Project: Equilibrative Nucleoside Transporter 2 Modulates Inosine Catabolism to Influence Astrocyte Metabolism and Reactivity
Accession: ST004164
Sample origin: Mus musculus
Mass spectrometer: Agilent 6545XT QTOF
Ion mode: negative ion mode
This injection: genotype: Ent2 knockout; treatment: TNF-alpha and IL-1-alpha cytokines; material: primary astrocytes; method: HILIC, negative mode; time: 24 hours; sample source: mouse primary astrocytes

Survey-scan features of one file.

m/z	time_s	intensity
85.0	9	3.4e2
283.3	13	3.3e2
99.0	17	2.7e2
73.0	19	3.3e2
122.0	25	3.0e2
136.9	27	2.5e2
99.0	34	2.3e2
117.0	35	3.1e2
136.9	36	3.1e2
283.3	36	2.6e2
73.0	41	3.5e2
122.0	42	2.7e2
136.9	44	3.4e2
117.0	47	2.6e2
202.0	58	3.3e2
354.0	74	3.0e2
124.0	75	3.6e2
71.0	89	3.2e2
107.0	89	3.1e2
115.0	89	2.8e2
269.0	99	2.8e2
173.0	102	3.4e2
255.2	106	2.7e2
217.0	106	2.9e2
103.0	111	3.1e2
53.0	114	3.1e2
134.9	127	3.2e2
160.8	128	3.5e2
162.8	130	3.6e2
203.1	135	3.1e2
117.0	138	3.5e2
201.0	140	3.7e2
146.1	142	3.5e2
217.0	143	2.8e2
59.0	146	3.7e2
236.0	148	3.7e2
141.0	156	3.1e2
255.2	162	2.3e2
206.0	173	3.2e2
85.0	175	3.1e2
255.2	176	3.0e2
67.0	178	3.3e2
499.0	183	3.6e2
287.0	183	3.4e2
107.0	183	3.2e2
157.0	185	3.3e2
206.0	187	3.6e2
202.0	189	3.5e2
175.0	190	3.0e2
255.2	190	3.5e2
136.9	193	2.9e2
742.8	199	3.3e2
938.7	199	2.9e2
903.7	199	2.7e2
1082.7	202	3.7e2
1274.7	202	3.5e2
1010.8	203	2.5e2
1180.7	203	2.3e2
1059.7	205	2.9e2
1206.7	209	2.5e2
1140.8	210	3.0e2
1010.8	211	2.8e2
1304.7	212	2.5e2
1256.7	213	3.1e2
990.8	213	3.7e2
1332.7	215	3.0e2
1335.7	215	2.9e2
1255.7	215	2.8e2
1238.7	215	2.8e2
1237.2	215	2.9e2
1333.7	219	3.2e2
130.1	222	3.6e2
1023.8	224	3.6e2
1122.8	224	3.6e2
1120.8	225	3.6e2
768.8	225	3.7e2
572.9	225	3.1e2
392.9	226	2.7e2
1018.0	229	3.6e2
1026.0	229	2.8e2
1165.0	229	2.1e2
201.0	234	3.2e2
170.0	235	2.5e2
115.0	236	3.6e2
109.0	239	3.0e2
86.0	240	3.3e2
154.9	241	2.8e2
102.1	242	3.6e2
131.0	244	3.6e2
308.1	244	3.5e2
173.0	244	2.2e2
115.0	245	3.2e2
154.9	246	2.8e2
153.0	248	3.5e2
197.0	249	3.5e2
161.0	250	3.3e2
195.1	255	3.6e2
536.1	256	3.4e2
220.9	256	3.0e2
236.9	257	3.0e2
173.0	258	2.9e2
159.0	263	3.0e2
173.0	265	3.0e2
154.9	265	2.7e2
288.1	268	3.6e2
369.0	271	3.3e2
391.0	271	3.0e2
217.0	275	3.0e2
114.0	277	3.4e2
116.0	281	3.6e2
217.0	284	3.5e2
272.1	285	3.5e2
115.0	292	3.5e2
558.1	296	2.8e2
628.1	305	3.2e2
217.0	310	3.0e2
61.0	311	3.5e2
136.9	318	3.7e2
78.0	321	3.1e2
136.9	322	3.6e2
338.9	326	3.1e2
512.8	326	3.7e2
526.8	326	3.6e2
198.9	326	3.5e2
412.9	328	3.6e2
155.0	342	2.8e2
57.0	343	2.7e2
610.1	345	3.3e2
296.0	346	2.8e2
234.9	350	3.5e2
165.0	352	2.8e2
201.0	355	3.6e2
641.9	355	3.2e2
294.0	358	3.6e2
435.1	362	3.4e2
103.0	362	3.5e2
88.0	362	3.3e2
173.1	366	3.5e2
136.9	366	3.3e2
197.0	366	3.1e2
125.9	373	2.7e2
78.0	375	3.0e2
192.0	375	2.9e2
535.6	380	3.5e2
116.9	382	3.1e2
234.0	387	2.7e2
174.9	389	3.7e2
201.0	391	2.7e2
80.9	393	2.8e2
157.0	398	2.6e2
116.9	402	3.4e2
145.1	402	2.6e2
80.9	415	2.9e2
234.0	423	3.5e2
292.9	446	2.9e2
292.9	452	3.2e2
1239.3	457	3.1e2
167.0	458	3.6e2
137.9	460	2.7e2
259.6	463	2.2e2
116.9	469	3.4e2
189.0	470	3.3e2
221.0	475	3.2e2
258.9	476	3.1e2
66.0	478	2.5e2
417.1	485	2.9e2
137.9	486	2.6e2
66.0	487	3.2e2
66.0	494	3.7e2
417.1	495	2.9e2
221.0	498	2.7e2
80.9	505	3.6e2
66.0	515	3.5e2
483.7	515	3.2e2
221.0	515	2.8e2
303.5	516	3.0e2
120.0	516	2.7e2
80.9	517	3.2e2
477.7	518	2.8e2
416.1	519	3.1e2
303.5	520	3.5e2
483.4	520	3.0e2
252.0	521	3.1e2
483.7	522	3.6e2
477.7	522	2.9e2
234.9	525	3.0e2
198.0	534	2.9e2
234.9	535	2.3e2
221.0	536	2.9e2
221.0	541	3.6e2
234.9	545	3.2e2
66.0	546	3.7e2
80.9	546	3.3e2
477.7	547	2.7e2
199.0	547	2.9e2
252.0	549	2.9e2
483.7	549	3.3e2
417.1	550	2.7e2
303.5	552	2.8e2
463.1	553	3.6e2
